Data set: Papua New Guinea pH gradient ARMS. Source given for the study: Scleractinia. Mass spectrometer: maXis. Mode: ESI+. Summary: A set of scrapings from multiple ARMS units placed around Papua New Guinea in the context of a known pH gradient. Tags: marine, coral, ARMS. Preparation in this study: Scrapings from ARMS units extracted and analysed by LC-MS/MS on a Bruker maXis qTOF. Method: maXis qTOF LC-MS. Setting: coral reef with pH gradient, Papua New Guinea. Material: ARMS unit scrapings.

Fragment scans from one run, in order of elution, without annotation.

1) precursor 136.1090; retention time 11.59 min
strong (>30%): 136.112 134.095 121.088 120.080
medium (5-30%): 124.073 122.090 120.963 119.065 118.056 116.053 108.070 107.070 106.066 105.056 104.049 103.054 95.075 93.067 91.054
weak (<5%): 122.998 122.908 121.114 121.059

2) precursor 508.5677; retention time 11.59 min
strong (>30%): 371.163 226.953 107.966
medium (5-30%): 506.352 502.673 489.195 460.344 440.226 380.237 373.156 310.924 307.146 304.227 303.138 298.932 284.295 268.931 265.957 258.279 242.943 241.280 237.140 236.965 227.954 225.954 173.017 158.961

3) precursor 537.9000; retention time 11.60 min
strong (>30%): 226.953 200.950 158.963 129.988
medium (5-30%): 535.602 535.302 534.862 492.573 482.239 443.216 422.183 408.772 403.214 371.148 336.918 333.165 310.928 306.944 295.152 268.233 267.091 265.966 243.934 242.922 221.990 207.064 202.989 198.979 197.973 174.944 145.960 78.012
weak (<5%): 490.296

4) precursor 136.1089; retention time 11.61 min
strong (>30%): 134.095 121.088 120.080
medium (5-30%): 136.112 122.091 119.074 118.064 116.050 107.083 107.067 106.066 104.053 95.079 93.052 91.054 90.042 80.041
weak (<5%): 132.082

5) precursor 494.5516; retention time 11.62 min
strong (>30%): 226.952 158.965
medium (5-30%): 492.535 382.305 365.181 357.145 336.801 319.914 313.147 305.145 287.037 285.324 285.300 285.099 283.116 242.277 224.876 216.933

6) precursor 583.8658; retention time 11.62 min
strong (>30%): 226.951 200.954 158.965
medium (5-30%): 580.354 564.349 519.270 514.424 500.410 493.560 430.906 369.373 363.005 362.926 353.258 330.248 311.926 298.919 294.941 265.961 254.293 245.033 244.921 243.949 242.925 240.277 238.962 230.929 228.957 197.977 175.965 174.945 159.960 132.985 129.988
weak (<5%): 485.313

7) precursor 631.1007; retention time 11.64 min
strong (>30%): 226.952
medium (5-30%): 629.555 498.892 430.912 362.928 294.942 158.963
weak (<5%): 629.499 589.413 546.627 502.901 499.897 494.568 486.909 471.427 430.943 421.301 420.887 404.927 393.298 362.883 362.853 359.211 357.139 354.901 352.888 333.932 263.131 255.981 216.922 189.081 177.051

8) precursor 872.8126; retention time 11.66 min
strong (>30%): 430.912 226.951
medium (5-30%): 869.721 839.849 807.606 801.752 770.856 741.937 739.121 733.871 711.412 704.872 703.852 702.867 673.597 666.827 634.870 598.834 585.115 583.883 566.889 529.188 508.593 499.905 498.901 488.882 404.922 363.926 362.927 360.301 310.924 295.124 294.939 233.033 227.950 200.958

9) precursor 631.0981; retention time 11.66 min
strong (>30%): 226.952 158.964
medium (5-30%): 430.912 362.929 294.937 227.957
weak (<5%): 583.532 561.037 524.879 467.248 409.271 363.910 353.919 337.070 307.177 279.154 270.972 244.956 242.921 216.921 198.980 136.115

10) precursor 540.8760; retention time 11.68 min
strong (>30%): 200.956
medium (5-30%): 539.284 538.614 538.417 502.399 400.854 398.252 374.073 369.212 360.919 339.172 337.155 336.951 278.938 276.156 272.912 270.972 268.964 265.975 265.950 235.133 229.121 227.956 226.954 221.980 217.120 209.087 199.167 198.985 197.982 173.079 158.978 136.009 135.007 131.996 129.991

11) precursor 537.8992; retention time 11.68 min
strong (>30%): 336.933 265.968 226.957 200.956 158.971
medium (5-30%): 536.344 536.238 535.595 535.404 535.334 467.092 453.798 442.917 430.920 401.962 366.894 363.802 362.940 347.131 338.139 337.934 335.243 333.013 311.928 311.146 304.988 294.950 268.948 266.977 264.935 256.025 243.952 227.968 198.979 197.984 129.994

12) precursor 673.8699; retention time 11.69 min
strong (>30%): 336.935 265.967 226.956 200.956 158.970
medium (5-30%): 650.423 641.949 610.887 606.504 515.894 504.856 498.914 483.300 469.939 462.895 430.923 402.234 394.302 389.244 379.924 362.934 343.164 337.945 321.171 313.217 284.144 277.149 276.947 268.951 266.960 264.932 242.934 198.959 159.968 141.095 129.987

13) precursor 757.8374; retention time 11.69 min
strong (>30%): 469.948 226.957
medium (5-30%): 755.589 755.492 755.405 754.701 750.791 744.880 719.869 706.846 702.898 676.865 673.886 608.893 605.911 566.904 558.123 556.894 540.916 537.956 498.904 479.235 469.919 462.908 420.894 404.923 364.934 362.930 353.939 353.067 352.907 337.104 266.972 252.980 214.953 158.970

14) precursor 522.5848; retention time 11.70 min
strong (>30%): 520.617 367.207 319.200 270.330 227.971 226.967 200.962
medium (5-30%): 519.398 517.219 478.567 410.209 388.887 374.990 366.948 362.944 317.233 280.004 266.168 262.128 242.298 215.037 187.092 182.218 158.968 138.064

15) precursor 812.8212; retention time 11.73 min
strong (>30%): 608.945 540.959 469.977 226.982 150.144
medium (5-30%): 677.889 673.980 636.981 634.952 610.938 606.218 605.975 589.018 584.963 555.498 543.109 543.002 541.014 537.983 515.936 472.967 470.980 442.364 431.973 430.966 406.999 405.968 401.992 333.996 310.943 281.018 268.995 265.992 242.956 158.983 151.153

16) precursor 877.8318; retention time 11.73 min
strong (>30%): 634.955 472.962 469.987 430.965 362.975 226.979
medium (5-30%): 829.914 779.062 702.941 608.948 566.962 545.560 540.969 515.936 498.965 496.974 482.838 474.987 468.987 457.345 437.248 434.292 432.965 404.957 403.038 401.993 336.970 311.972 294.979 265.993 242.948 200.974 197.995 158.985 135.021 122.936

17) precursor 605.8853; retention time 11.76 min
strong (>30%): 266.007 200.989 158.990
medium (5-30%): 603.503 603.400 602.804 602.657 544.571 529.433 467.461 433.361 404.978 375.271 366.970 362.994 336.984 323.218 301.257 294.986 291.132 268.983 268.203 250.228 249.162 244.836 242.969 226.994 222.011 216.959 210.145 199.035 198.014 193.016 135.026 132.987 130.018

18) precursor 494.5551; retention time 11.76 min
strong (>30%): 381.384 226.993 158.991
medium (5-30%): 456.398 450.287 437.294 436.316 381.357 380.269 366.033 362.996 361.258 351.164 336.980 335.211 309.224 288.205 227.949 219.126 216.960 200.991 197.110 173.121

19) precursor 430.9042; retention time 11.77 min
strong (>30%): 158.991
medium (5-30%): 226.991 159.999 90.992
weak (<5%): 429.398 375.260 367.286 295.105 258.168 92.999

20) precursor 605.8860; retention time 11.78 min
strong (>30%): 336.982 266.011 200.987
medium (5-30%): 603.654 571.720 562.114 504.504 503.289 472.379 470.426 447.997 442.985 422.946 404.983 362.981 295.009 268.996 265.722 264.979 264.888 249.099 243.974 242.971 234.938 227.994 227.160 226.992 216.954 198.002 191.134 189.161 179.101 158.991 148.030 135.133 130.017

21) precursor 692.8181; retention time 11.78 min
strong (>30%): 226.991
medium (5-30%): 638.968 556.949 555.541 547.501 502.970 501.937 476.011 473.994 472.985 438.260 435.444 434.968 422.942 420.963 410.932 364.006 362.992 359.984 354.998 353.153 352.953 336.990 311.338 309.045 297.009 294.984 277.096 273.240 266.014 228.993 218.965 216.966 201.039 200.987 158.994

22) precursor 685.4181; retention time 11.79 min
strong (>30%): 362.980 242.955 230.962 226.978 158.982
medium (5-30%): 683.654 683.520 683.467 682.650 599.937 598.934 582.876 578.899 548.620 537.982 509.026 502.943 498.986 498.957 473.394 472.966 470.998 462.936 461.103 394.923 362.948 349.251 348.058 337.066 336.973 278.293 265.991 228.982 227.977 216.942 183.088

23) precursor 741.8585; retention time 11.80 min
strong (>30%): 404.968 336.967 294.968 265.996 226.979 200.980
medium (5-30%): 672.166 667.715 566.957 556.925 540.945 522.651 511.983 491.964 472.967 447.945 434.927 430.965 405.964 403.006 401.988 399.223 399.080 364.975 362.970 352.939 337.175 333.987 306.174 245.755 244.954 235.170 231.019 227.981 158.985 106.961

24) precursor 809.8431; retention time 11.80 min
strong (>30%): 226.981 150.146
medium (5-30%): 747.785 702.934 608.951 582.953 566.942 540.956 535.368 472.967 469.986 437.234 430.975 404.954 403.985 402.982 401.985 379.982 364.971 352.946 342.286 338.998 336.962 303.266 301.159 290.198 265.993 242.957 178.079 158.985 152.153 151.148 150.176 148.134 135.121 130.009

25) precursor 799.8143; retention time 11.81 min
strong (>30%): 430.966 226.981 158.983 136.129
medium (5-30%): 698.109 685.518 624.921 562.921 498.971 488.934 475.171 472.957 469.984 460.983 459.958 457.350 422.932 408.325 404.974 394.936 391.955 381.354 362.970 352.930 310.985 294.991 294.967 277.181 268.007 265.992 258.001 231.125 216.961 203.015 137.128 136.151

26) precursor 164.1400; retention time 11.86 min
strong (>30%): 135.108 134.098 120.084
medium (5-30%): 162.130 150.129 149.124 148.115 146.101 136.111 131.076 121.093 119.075 118.076 107.085 106.069 81.042

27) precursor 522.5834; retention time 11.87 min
strong (>30%): 520.572 378.902 359.206 323.131 294.926 283.266 248.939 230.923 226.947 221.107 219.090 200.949 158.964 140.954
medium (5-30%): 520.833 520.284 474.876 461.291 452.261 449.055 385.188 379.224 352.968 321.188 317.078 308.147 289.171 270.327 256.267

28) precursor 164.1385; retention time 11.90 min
strong (>30%): 135.102 134.095
medium (5-30%): 150.126 149.124 148.109 136.963 136.106 135.954 133.091 129.068 122.092 120.079 119.065 108.080 95.070 94.064

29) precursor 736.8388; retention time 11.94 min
strong (>30%): 566.888 498.898 430.909 362.924 228.949 226.950 158.961
medium (5-30%): 702.859 634.877 602.183 573.051 567.215 556.840 544.214 530.842 528.895 499.883 472.905 466.229 465.873 465.207 461.878 453.194 432.911 431.054 401.921 336.928 311.136 294.933 258.894 243.925 242.916 161.004 141.956 107.974 75.890

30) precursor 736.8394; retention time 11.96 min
strong (>30%): 430.908 362.925 226.951
medium (5-30%): 705.334 702.858 692.844 635.859 634.877 613.357 600.853 567.910 566.911 566.879 522.603 498.912 470.914 463.121 437.181 432.922 431.922 431.001 401.927 400.890 381.124 364.923 362.664 336.928 294.934 264.931 244.944 242.923 228.957 225.953 200.955 190.913 158.962

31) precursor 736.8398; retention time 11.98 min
strong (>30%): 430.911 362.921 226.950
medium (5-30%): 734.837 733.812 733.532 708.168 703.866 702.865 694.827 669.575 635.900 634.876 627.289 603.469 567.889 566.882 523.607 498.896 465.194 433.935 413.219 396.917 396.873 393.309 381.165 379.170 364.925 362.814 327.979 325.034 294.942 242.928 226.918 200.958 158.964

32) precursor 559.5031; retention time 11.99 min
strong (>30%): 226.952 200.953
medium (5-30%): 557.498 557.465 557.430 517.515 494.288 436.887 434.887 380.869 377.254 366.901 357.146 355.178 355.152 338.903 337.162 331.166 303.141 298.920 285.091 285.037 263.128 249.105 230.926 218.918 217.922 216.925 215.023 205.036 201.950 195.102 189.043 158.964 142.965 129.986

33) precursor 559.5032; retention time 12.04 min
strong (>30%): 557.452 525.349 434.889 366.908 300.941 289.919 282.950 281.927 230.925 228.964 226.953 216.926 158.965
medium (5-30%): 557.292 538.445 517.538 516.524 516.492 513.331 507.141 417.953 410.037 337.223 268.941 218.917 200.952 197.964 64.958

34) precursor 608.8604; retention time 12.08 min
strong (>30%): 404.920 337.931 336.931 265.964 226.955 200.954 158.964
medium (5-30%): 606.550 606.349 550.548 522.604 498.913 472.905 469.921 430.912 427.258 405.929 401.946 383.044 378.916 364.937 363.926 362.925 362.216 347.164 339.047 333.194 294.950 276.924 271.985 268.990 268.967 266.970 256.969 242.937 134.997

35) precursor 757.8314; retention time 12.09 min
strong (>30%): 430.917 226.954
medium (5-30%): 755.657 754.483 703.000 691.460 686.450 676.848 669.176 634.885 624.855 618.915 607.889 556.913 556.869 541.887 498.904 488.873 485.892 474.943 469.924 448.925 430.956 424.321 420.880 402.958 362.934 352.897 336.934 333.990 265.962 263.121 228.958 197.977 158.970 129.985

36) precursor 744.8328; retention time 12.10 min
strong (>30%): 472.902 430.913 336.930 294.935 226.953
medium (5-30%): 741.420 718.832 673.905 612.160 608.877 542.898 541.920 541.880 540.911 504.952 498.913 474.912 474.405 470.054 469.928 447.900 444.035 413.260 404.920 401.958 382.211 379.915 362.928 351.247 317.213 270.965 265.975 249.177 242.932 235.127 200.958

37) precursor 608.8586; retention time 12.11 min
strong (>30%): 447.904 405.925 404.917 362.923 336.928 270.980 265.963 227.959 226.953 200.955
medium (5-30%): 606.525 605.893 602.190 583.953 566.876 544.870 447.948 431.923 430.924 406.956 406.908 401.928 379.962 379.147 378.905 333.956 294.954 294.942 268.941 265.116 257.869 242.912 228.964 175.959 174.936 129.994

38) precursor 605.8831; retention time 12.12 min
strong (>30%): 265.964 226.952 200.955 158.964
medium (5-30%): 503.388 491.241 487.384 447.910 434.910 432.357 430.906 423.219 399.157 393.227 380.951 362.966 336.930 333.954 311.947 307.083 299.917 298.904 268.946 242.918 239.969 235.134 232.089 232.058 230.031 228.955 227.944 221.968 217.065 216.914 197.981 129.991

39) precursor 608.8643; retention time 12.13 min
strong (>30%): 404.920 336.930 265.963 226.954 200.954
medium (5-30%): 606.662 605.418 583.866 566.890 510.877 495.914 474.943 472.918 454.895 447.893 446.911 431.923 430.922 405.918 401.942 395.186 383.418 379.923 378.923 376.942 362.926 338.054 337.922 311.924 294.943 272.980 270.965 266.974 251.050 242.924 227.950

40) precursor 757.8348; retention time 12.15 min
strong (>30%): 634.875 430.918 362.929 336.934 226.952 158.965
medium (5-30%): 755.686 755.544 741.864 728.772 713.391 709.108 692.821 686.424 639.024 621.884 612.490 586.027 566.888 556.863 540.901 502.870 498.921 488.880 486.919 485.918 431.948 431.046 420.886 382.316 363.930 352.915 281.944 265.964 242.927 129.987
